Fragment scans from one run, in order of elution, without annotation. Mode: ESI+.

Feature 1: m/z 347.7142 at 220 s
# mass, RA
251.1479, 999
223.1503, 911
110.0664, 859
178.1279, 489
344.1707, 420
86.0905, 374
252.1544, 297
302.1543, 243
201.1218, 204
224.1520, 195

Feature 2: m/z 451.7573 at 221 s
# mass, RA
173.1254, 999
417.2412, 200
202.0777, 190
230.0743, 188
201.1212, 174
351.6966, 150
120.0760, 142
237.1307, 141
254.1569, 136
185.0536, 108

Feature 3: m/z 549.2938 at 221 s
# mass, RA
417.7131, 999
187.1411, 863
494.2707, 684
227.1115, 676
136.0706, 545
235.1423, 429
280.1429, 419
120.0767, 415
110.0660, 396
418.2146, 314

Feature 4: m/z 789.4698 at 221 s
# mass, RA
789.4725, 999
640.3674, 824
541.2921, 585
658.3788, 576
622.3521, 474
353.2170, 440
559.3091, 317
523.2859, 307
371.2268, 303
254.1468, 272

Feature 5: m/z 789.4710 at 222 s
# mass, RA
789.4694, 999
640.3642, 845
541.2996, 627
658.3783, 546
353.2139, 420
622.3553, 412
523.2904, 397
371.2276, 325
254.1471, 315
272.1582, 308

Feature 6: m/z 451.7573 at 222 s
# mass, RA
173.1259, 999
230.0742, 306
351.6984, 281
417.2450, 196
120.0754, 148
202.0779, 132
184.0680, 131
201.1214, 131
304.1599, 122
185.0530, 122

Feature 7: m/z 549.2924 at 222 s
# mass, RA
494.2701, 999
187.1418, 997
227.1127, 881
417.7126, 697
120.0766, 476
280.1394, 428
418.2159, 420
393.2239, 418
495.2717, 365
215.1352, 247

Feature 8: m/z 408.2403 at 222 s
# mass, RA
254.1572, 999
326.1674, 978
367.2480, 482
401.2312, 472
351.6957, 466
129.0975, 381
183.1454, 374
237.1321, 329
195.1094, 314
373.2299, 294

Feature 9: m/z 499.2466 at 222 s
# mass, RA
136.0707, 999
417.7161, 827
158.0872, 783
418.2147, 779
186.0882, 748
159.0884, 661
499.2495, 542
299.1709, 453
215.1342, 440
256.1391, 402

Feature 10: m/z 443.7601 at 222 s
# mass, RA
157.1295, 999
159.0870, 857
186.1204, 464
129.0977, 325
355.1723, 322
249.1207, 285
343.1904, 266
120.0755, 259
86.0921, 253
185.1209, 230

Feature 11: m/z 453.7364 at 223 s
# mass, RA
173.1250, 999
230.0750, 779
451.2300, 664
417.2437, 522
202.0798, 512
120.0762, 390
184.0682, 369
288.2006, 338
201.1203, 324
185.0527, 312

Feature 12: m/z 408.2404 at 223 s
# mass, RA
254.1577, 999
326.1699, 668
401.2289, 588
183.1469, 450
367.2419, 406
237.1340, 391
302.1676, 304
120.0750, 293
211.1408, 245
327.1753, 215

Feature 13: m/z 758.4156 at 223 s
# mass, RA
187.1046, 999
665.3640, 235
665.8684, 219
288.1529, 210
758.4122, 203
614.8452, 84
188.1086, 73
666.3698, 71
615.3383, 70
558.2991, 63

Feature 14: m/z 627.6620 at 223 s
# mass, RA
251.1472, 999
223.1526, 780
627.6625, 739
298.1390, 258
110.0661, 168
141.0985, 162
166.0835, 153
445.2059, 141
120.0760, 125
252.1494, 110

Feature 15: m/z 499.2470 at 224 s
# mass, RA
417.7136, 999
136.0712, 641
418.2145, 389
499.2463, 362
159.0868, 320
256.1405, 276
215.1352, 264
284.1346, 262
233.1254, 201
158.0896, 192

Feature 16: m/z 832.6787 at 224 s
# mass, RA
832.6770, 999
830.8822, 94
829.4043, 92
828.5520, 90
829.8730, 77
828.4437, 76
229.1499, 75
830.5151, 64
795.1671, 64
828.7349, 62

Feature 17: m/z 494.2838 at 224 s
# mass, RA
145.0929, 999
173.0885, 903
159.0876, 479
471.2704, 347
186.1215, 302
129.0974, 299
286.1741, 239
372.2029, 229
141.0986, 202
300.1678, 192

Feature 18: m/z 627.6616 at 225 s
# mass, RA
251.1484, 999
223.1528, 649
627.6606, 506
298.1390, 201
110.0671, 155
252.1496, 128
445.2160, 99
409.2068, 99
546.2540, 96
120.0752, 93

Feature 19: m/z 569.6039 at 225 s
# mass, RA
237.1217, 999
265.1151, 362
120.0754, 257
339.1631, 165
238.1238, 162
229.1147, 157
110.0700, 138
235.1202, 127
156.0750, 126
209.0966, 112

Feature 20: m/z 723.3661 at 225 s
# mass, RA
185.1615, 999
229.1510, 632
723.3660, 566
721.3865, 504
213.1550, 436
720.3892, 331
286.1751, 322
476.2054, 319
721.3100, 313
247.1359, 295

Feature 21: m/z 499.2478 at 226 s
# mass, RA
417.7149, 999
499.2467, 546
136.0713, 494
418.2144, 346
256.1419, 234
159.0889, 211
284.1366, 155
450.2424, 137
233.1276, 133
408.7112, 128

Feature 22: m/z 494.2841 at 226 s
# mass, RA
145.0929, 999
173.0892, 899
244.0903, 476
235.1055, 438
471.2765, 430
263.0998, 392
86.0900, 391
129.1000, 350
408.2351, 315
120.0769, 311

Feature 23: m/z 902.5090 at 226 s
# mass, RA
902.5070, 999
861.3937, 68
861.1451, 53
861.8762, 48
862.1349, 31
861.6320, 30
302.1701, 25
685.3729, 22
850.8604, 21
862.4365, 20

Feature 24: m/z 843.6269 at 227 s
# mass, RA
843.6302, 999
572.2200, 65
643.2470, 47
501.1788, 44
415.2392, 41
459.2449, 35
229.1565, 30
774.3426, 28
386.1678, 26
644.2520, 26

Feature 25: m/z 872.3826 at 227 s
# mass, RA
872.3798, 999
869.8717, 114
870.3762, 97
843.6307, 68
870.1267, 50
843.8782, 48
870.6339, 39
869.3714, 35
860.8982, 33
844.1145, 33

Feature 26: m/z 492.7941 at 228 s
# mass, RA
244.0874, 999
201.1217, 953
201.0859, 719
203.1347, 710
315.1268, 663
120.0726, 652
86.0902, 587
229.1134, 573
263.1360, 559
115.0432, 558

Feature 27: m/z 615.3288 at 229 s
# mass, RA
243.1335, 999
185.1260, 653
215.1382, 560
157.1320, 428
356.2202, 389
187.1073, 326
245.0710, 323
229.1122, 298
235.1063, 291
225.1183, 278

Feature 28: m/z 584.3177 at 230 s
# mass, RA
207.0945, 999
229.1526, 441
237.1217, 434
201.1184, 320
189.0853, 310
265.1138, 310
566.3057, 308
171.0736, 300
173.1255, 256
255.1448, 244

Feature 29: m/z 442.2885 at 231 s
# mass, RA
428.1319, 999
120.0769, 984
86.0896, 755
110.0651, 501
118.0805, 495
231.1646, 474
201.1203, 430
440.3001, 426
227.1033, 383
136.0704, 376

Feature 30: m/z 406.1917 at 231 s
# mass, RA
237.1191, 999
399.2336, 920
120.0763, 792
303.1431, 672
110.0665, 553
136.0715, 451
251.1157, 428
269.1242, 427
400.1941, 352
243.1329, 320

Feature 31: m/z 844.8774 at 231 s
# mass, RA
843.3749, 999
843.1262, 513
844.8745, 86

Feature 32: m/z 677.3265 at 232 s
# mass, RA
476.2004, 999
677.3239, 711
669.2676, 630
602.7725, 610
203.1368, 539
567.2528, 534
476.7034, 497
290.1689, 496
532.7407, 490
567.7581, 481

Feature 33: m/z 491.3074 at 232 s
# mass, RA
244.0900, 999
315.1286, 544
284.1232, 246
115.0452, 226
420.2543, 195
216.0946, 192
203.1366, 186
102.0502, 175
201.0851, 175
468.3640, 172

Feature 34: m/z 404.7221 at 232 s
# mass, RA
399.2353, 999
269.1206, 630
120.0751, 545
86.0917, 403
132.0977, 387
251.1107, 321
325.1794, 296
237.1183, 288
400.2385, 270
243.1297, 207

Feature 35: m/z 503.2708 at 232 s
# mass, RA
201.1187, 999
329.1459, 961
120.0751, 767
136.0707, 716
265.1156, 705
397.2022, 690
235.1153, 681
214.1202, 671
237.1222, 618
271.1730, 533

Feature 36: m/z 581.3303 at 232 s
# mass, RA
581.3289, 999
237.1205, 479
265.1171, 390
235.1159, 306
129.0979, 261
326.1786, 242
86.0909, 197
229.1531, 194
255.1399, 192
120.0761, 180

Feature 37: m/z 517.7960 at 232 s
# mass, RA
120.0749, 999
173.1260, 628
201.1197, 536
237.1203, 416
129.0971, 280
229.1530, 276
370.2440, 252
102.0490, 229
279.1701, 227
132.0986, 227

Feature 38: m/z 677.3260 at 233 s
# mass, RA
476.2019, 999
290.1693, 840
567.2538, 813
677.3251, 798
602.7736, 746
203.1359, 637
669.2650, 579
567.7535, 524
532.7438, 495
476.7023, 463

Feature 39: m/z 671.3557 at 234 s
# mass, RA
263.1371, 999
264.1403, 169
457.2612, 154
458.2682, 108
340.1885, 90
323.1684, 90
585.3064, 87
669.4156, 84
286.1754, 74
373.1845, 62

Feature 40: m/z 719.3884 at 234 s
# mass, RA
286.1736, 999
719.3845, 324
456.2438, 174
263.1373, 151
287.1775, 129
428.2484, 118
343.1584, 106
457.2469, 89
387.2220, 81
607.3483, 71

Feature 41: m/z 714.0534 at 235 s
# mass, RA
714.0518, 999
217.1138, 438
263.1386, 406
708.0383, 249
712.3661, 233
477.2455, 227
261.1588, 182
428.2521, 178
120.0765, 175
708.7093, 162

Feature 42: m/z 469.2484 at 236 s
# mass, RA
234.1214, 999
455.2516, 635
118.0826, 528
129.0995, 450
429.2489, 431
120.0777, 401
455.7498, 376
110.0662, 329
217.0923, 272
262.1191, 241

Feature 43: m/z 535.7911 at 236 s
# mass, RA
251.1203, 999
279.1120, 523
446.2608, 496
531.2900, 343
136.0691, 336
156.0723, 286
512.7697, 272
319.1391, 228
206.0955, 226
252.1212, 209

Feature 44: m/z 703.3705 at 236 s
# mass, RA
703.3699, 999
237.1197, 425
265.1180, 304
701.5586, 265
701.7704, 242
645.8326, 130
644.8243, 122
701.3642, 120
255.1421, 112
234.1226, 103

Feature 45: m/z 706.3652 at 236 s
# mass, RA
703.3696, 999
703.8738, 899
704.3675, 578
669.2646, 186
706.3690, 170
644.8287, 148
476.2014, 119
645.3256, 91
588.2807, 91
231.1705, 85

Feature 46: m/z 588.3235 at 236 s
# mass, RA
237.1207, 999
344.1787, 662
255.1412, 572
326.1812, 407
231.0958, 399
233.1596, 343
136.0720, 316
110.0688, 313
235.1170, 310
457.2643, 279

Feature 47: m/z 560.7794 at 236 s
# mass, RA
223.1053, 999
380.1449, 956
398.1654, 718
251.0994, 594
231.1663, 335
497.2328, 324
493.2275, 294
132.0970, 212
381.1477, 196
287.1299, 184

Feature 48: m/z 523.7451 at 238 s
# mass, RA
203.1342, 999
283.1400, 938
231.0593, 601
212.0995, 531
159.0734, 513
203.0640, 439
132.0979, 339
104.0489, 329
237.1187, 309
396.2194, 290

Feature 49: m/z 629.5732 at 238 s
# mass, RA
231.0595, 999
283.1378, 712
203.0629, 499
212.1015, 450
104.0481, 305
185.0525, 291
539.2973, 232
351.2010, 216
215.1382, 214
396.2212, 208

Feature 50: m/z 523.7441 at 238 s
# mass, RA
283.1384, 999
132.0979, 585
203.1354, 580
212.1007, 575
231.0599, 482
203.0635, 323
396.2237, 278
104.0482, 270
159.0732, 256
290.1682, 224

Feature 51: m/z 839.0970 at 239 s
# mass, RA
839.0956, 999
718.7245, 267
231.0600, 209
718.4022, 192
719.0640, 140
719.3939, 124
837.4043, 112
362.1104, 110
215.1373, 106
836.4519, 86

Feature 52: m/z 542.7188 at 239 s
# mass, RA
542.7167, 999
486.1762, 285
427.6922, 233
350.2186, 129
485.2035, 125
173.1243, 123
237.1360, 107
159.0887, 98
451.2675, 89
516.3107, 88

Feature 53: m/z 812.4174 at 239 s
# mass, RA
318.1646, 999
330.1775, 414
812.4217, 401
261.1573, 374
199.1040, 354
319.1647, 327
120.0775, 317
477.2466, 178
348.2004, 172
229.1496, 169

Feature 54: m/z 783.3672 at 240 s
# mass, RA
369.1390, 999
415.2330, 912
183.1446, 627
466.1913, 517
211.1413, 432
551.2831, 264
370.1452, 215
579.2751, 209
416.2389, 196
241.0817, 191

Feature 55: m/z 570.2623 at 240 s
# mass, RA
136.0733, 999
325.1873, 764
523.2255, 589
472.1982, 551
297.1971, 535
120.0762, 504
337.1576, 473
497.2593, 447
458.6981, 444
102.0490, 434

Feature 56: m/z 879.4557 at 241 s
# mass, RA
879.4502, 999
876.7039, 629
876.9517, 491
877.2181, 389
279.1330, 340
877.3517, 257
813.9194, 212
187.1120, 187
877.5190, 181
607.2511, 171

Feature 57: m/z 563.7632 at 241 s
# mass, RA
237.1219, 999
159.0898, 329
265.1194, 296
136.0714, 268
235.1131, 261
173.1226, 255
238.1218, 224
116.0629, 195
120.0784, 195
263.1404, 176

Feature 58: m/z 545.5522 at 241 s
# mass, RA
237.1325, 999
159.0895, 912
129.0966, 599
451.2629, 485
516.3109, 393
229.1515, 340
120.0743, 290
350.2167, 289
166.0818, 282
471.2666, 279

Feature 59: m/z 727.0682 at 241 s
# mass, RA
727.0659, 999
725.4009, 325
670.7115, 292
725.3599, 212
166.0865, 208
215.1328, 196
129.0975, 195
497.3099, 186
516.3175, 181
86.0915, 180

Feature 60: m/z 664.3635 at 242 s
# mass, RA
245.0764, 999
664.3630, 632
557.3711, 377
492.7392, 337
605.8254, 330
231.1669, 275
549.2923, 256
401.1663, 243
344.1427, 232
542.3310, 216

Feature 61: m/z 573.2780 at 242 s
# mass, RA
330.1282, 999
203.1349, 820
283.1399, 751
215.1386, 695
290.1664, 494
132.0993, 480
396.2215, 356
215.1008, 353
227.1707, 350
461.1649, 350

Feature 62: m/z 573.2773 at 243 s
# mass, RA
330.1281, 999
203.1345, 901
132.0974, 572
290.1691, 545
283.1359, 490
215.0973, 470
159.0717, 455
463.2058, 356
254.1460, 347
396.2263, 330

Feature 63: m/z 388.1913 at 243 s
# mass, RA
120.0762, 999
235.1175, 392
382.1829, 342
257.1366, 339
121.0783, 253
197.1257, 213
166.0809, 170
207.1223, 161
110.0668, 159
138.0639, 129

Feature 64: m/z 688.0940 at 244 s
# mass, RA
688.0927, 999
417.7171, 299
217.0772, 225
86.0906, 201
159.0884, 200
229.1533, 158
189.0849, 156
634.3145, 149
187.1039, 148
683.8322, 140

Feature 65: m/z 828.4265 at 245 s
# mass, RA
486.2547, 999
828.4226, 855
825.5053, 709
826.5064, 584
487.2597, 370
599.3387, 154
284.1255, 128
736.4534, 120
397.2059, 114
600.3490, 66

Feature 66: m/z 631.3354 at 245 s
# mass, RA
219.1304, 999
306.1654, 643
173.1254, 617
566.2996, 402
270.1470, 377
159.0847, 363
120.0765, 347
615.8318, 335
189.0830, 326
616.3323, 312

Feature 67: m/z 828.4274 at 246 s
# mass, RA
825.5070, 999
486.2555, 799
826.5112, 725
828.4265, 606
487.2565, 212
600.3428, 100
624.3752, 95
599.3383, 75
623.3674, 70
826.4041, 59

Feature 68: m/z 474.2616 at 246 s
# mass, RA
278.1520, 999
136.0724, 900
253.1673, 682
147.1086, 379
355.2859, 359
166.0830, 328
426.3120, 287
270.1906, 286
457.2811, 281
86.0910, 268

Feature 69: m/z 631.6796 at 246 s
# mass, RA
631.6768, 999
278.1542, 171
129.0974, 153
286.1369, 145
219.1330, 131
557.3802, 105
173.1300, 105
505.8006, 94
263.1336, 92
215.1363, 91

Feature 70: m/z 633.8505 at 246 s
# mass, RA
632.0129, 999
632.3500, 534
631.6781, 465
187.0675, 460
557.3738, 183
136.0707, 165
286.1371, 162
159.0855, 151
278.1482, 146
199.1787, 132

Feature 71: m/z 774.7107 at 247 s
# mass, RA
774.7081, 999
771.4214, 196
770.9175, 172
772.4273, 125
159.0912, 105
772.3836, 87
772.9064, 85
771.9261, 84
772.4733, 80
599.2870, 75

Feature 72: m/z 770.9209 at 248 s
# mass, RA
770.9175, 999
712.3741, 335
557.2545, 195
557.3798, 165
214.1163, 152
741.4971, 119
655.8364, 116
458.1823, 111
656.3485, 111
329.1420, 97

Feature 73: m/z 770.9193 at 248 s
# mass, RA
770.9167, 999
712.3745, 316
458.1865, 267
713.3831, 196
231.1696, 178
557.3761, 167
655.8425, 162
186.1208, 161
557.2565, 159
712.8992, 120

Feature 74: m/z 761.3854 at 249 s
# mass, RA
761.3811, 999
759.3798, 102
614.3275, 97
691.3546, 72
724.3448, 69
759.4553, 66
389.2107, 61
478.7689, 58
651.6760, 57
558.3368, 57

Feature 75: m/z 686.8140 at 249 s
# mass, RA
686.8116, 999
136.0713, 777
593.7798, 309
187.0663, 298
538.7542, 246
594.2841, 245
350.1297, 240
582.2736, 197
221.0915, 189
453.2255, 178

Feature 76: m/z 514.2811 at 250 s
# mass, RA
284.1967, 999
186.1217, 586
231.1712, 470
245.0757, 456
458.1874, 390
171.1093, 385
86.0901, 313
214.1213, 310
197.0985, 277
199.1792, 266

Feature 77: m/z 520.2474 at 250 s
# mass, RA
237.1221, 999
235.1174, 244
265.1151, 212
136.0712, 186
238.1236, 158
382.1873, 148
285.1365, 105
263.1385, 72
400.1580, 65
200.1363, 63

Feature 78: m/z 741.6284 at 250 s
# mass, RA
187.1402, 999
741.6306, 524
665.3685, 385
450.2524, 376
215.1368, 279
120.0766, 245
217.1127, 244
188.1439, 192
737.6339, 189
136.0656, 176

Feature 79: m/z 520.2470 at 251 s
# mass, RA
237.1212, 999
235.1169, 279
265.1156, 177
136.0717, 170
382.1869, 134
238.1247, 112
285.1328, 108
192.0986, 99
120.0771, 91
110.0670, 70

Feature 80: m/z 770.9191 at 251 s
# mass, RA
770.9149, 999
458.1869, 226
712.3796, 208
712.8820, 207
557.3752, 174
186.1221, 158
557.2612, 139
655.8372, 138
214.1184, 96
656.3399, 92

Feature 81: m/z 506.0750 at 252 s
# mass, RA
187.1412, 999
129.0972, 452
155.0777, 223
497.3231, 217
357.1772, 216
272.1599, 205
199.1780, 178
270.1457, 153
157.0959, 152
215.1382, 147

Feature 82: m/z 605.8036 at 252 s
# mass, RA
229.1527, 999
230.1522, 137
200.1384, 112
120.0785, 109
166.0829, 86
490.2791, 83
485.2704, 82
129.0955, 73
313.1488, 66
542.2900, 65

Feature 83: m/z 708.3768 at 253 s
# mass, RA
708.3745, 999
187.1374, 114
215.1353, 92
706.3384, 87
302.1698, 87
706.3728, 76
129.0960, 63
702.3759, 57
702.4368, 50
702.1231, 50

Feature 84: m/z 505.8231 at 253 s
# mass, RA
187.1422, 999
129.0952, 338
199.1816, 258
215.1362, 258
185.1629, 241
171.1089, 225
270.1413, 224
226.1534, 204
201.1177, 150
268.1215, 149

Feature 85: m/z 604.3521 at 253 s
# mass, RA
229.1516, 999
322.1352, 109
604.3536, 102
304.1272, 85
230.1523, 65
300.1536, 63
434.2307, 60
433.7500, 59
120.0774, 54
490.2745, 52

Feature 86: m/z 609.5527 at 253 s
# mass, RA
608.0047, 999
129.0991, 348
251.1462, 335
372.7107, 236
157.1279, 206
223.1530, 178
292.1275, 153
159.0865, 151
540.3303, 150
390.1724, 137

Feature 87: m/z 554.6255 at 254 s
# mass, RA
229.1515, 999
230.0753, 341
184.0693, 283
120.0764, 266
276.1326, 266
213.1546, 180
86.0901, 151
444.7364, 144
259.1102, 138
517.3029, 133

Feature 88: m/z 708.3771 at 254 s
# mass, RA
708.3784, 999
86.0972, 191
203.0992, 178
229.1521, 175
129.0962, 158
187.1414, 145
173.0876, 141
705.2851, 140
199.1795, 138
243.1331, 134

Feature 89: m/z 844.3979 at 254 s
# mass, RA
844.3935, 999
842.0217, 171
840.4100, 109
788.3555, 101
830.0435, 101
466.2628, 97
842.4064, 97
842.8947, 97
777.8766, 93
692.8680, 90

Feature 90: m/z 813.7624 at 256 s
# mass, RA
813.7632, 999
251.1478, 487
215.1343, 120
812.0693, 99
110.0696, 94
685.3870, 94
811.7510, 89
807.9410, 88
807.3928, 71
546.2537, 69

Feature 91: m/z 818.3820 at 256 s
# mass, RA
818.3857, 999
761.9161, 919
814.7650, 866
656.3306, 694
187.1407, 598
815.0737, 571
814.4136, 561
705.8610, 554
762.4151, 532
705.3541, 525

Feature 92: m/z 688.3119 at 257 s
# mass, RA
159.0881, 999
557.2202, 623
240.0984, 557
371.1375, 556
318.1782, 510
318.1268, 411
301.1491, 369
290.1304, 339
529.2155, 231
136.0748, 227

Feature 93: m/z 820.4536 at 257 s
# mass, RA
820.4570, 999
214.1186, 141
762.4094, 120
705.8600, 118
656.3259, 117
818.1312, 115
761.9150, 106
344.2575, 87
817.8834, 87
762.9203, 75

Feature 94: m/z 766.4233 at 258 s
# mass, RA
187.1408, 999
557.3765, 715
231.1682, 395
652.0112, 385
215.1373, 339
670.4562, 315
727.0489, 310
741.4962, 294
286.1747, 289
651.6817, 282

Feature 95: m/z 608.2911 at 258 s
# mass, RA
120.0751, 999
132.0976, 541
136.0722, 515
223.1505, 452
251.1464, 435
279.1711, 418
102.0501, 412
266.1219, 386
472.1964, 364
566.3116, 345

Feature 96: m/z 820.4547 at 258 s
# mass, RA
820.4538, 999
818.1108, 238
762.4175, 163
817.4744, 158
663.2615, 157
818.6431, 147
705.8710, 141
558.3708, 139
656.3206, 129
245.1840, 122

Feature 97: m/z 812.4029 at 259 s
# mass, RA
812.4003, 999
810.4111, 137
809.4132, 136
569.2813, 116
775.3800, 103
475.2537, 101
774.4079, 101
187.1080, 100
115.0847, 99
734.7201, 97

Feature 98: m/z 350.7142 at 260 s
# mass, RA
160.0397, 999
201.1216, 649
114.0323, 534
106.0614, 459
229.1176, 302
259.0671, 201
189.0674, 178
131.1137, 171
342.2031, 147
333.0895, 146

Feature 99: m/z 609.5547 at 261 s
# mass, RA
159.0884, 999
120.0755, 417
568.2875, 381
566.3082, 363
279.1701, 350
136.0720, 317
568.7886, 316
132.0968, 279
269.1215, 215
102.0495, 210

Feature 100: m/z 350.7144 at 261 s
# mass, RA
160.0394, 999
201.1208, 528
114.0325, 340
106.0593, 210
229.1134, 204
189.0648, 165
201.0634, 148
86.0894, 110
259.0686, 100
305.0923, 88

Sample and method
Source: Homo sapiens
Acquired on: maXis
This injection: extract: ethyl acetate and methanol; clinical group: cystic fibrosis; material: sputum; method: Bruker maXis Impact II, C18 reversed-phase LC-MS/MS
Study: Longitudinal CF Sputum Samples
Accession: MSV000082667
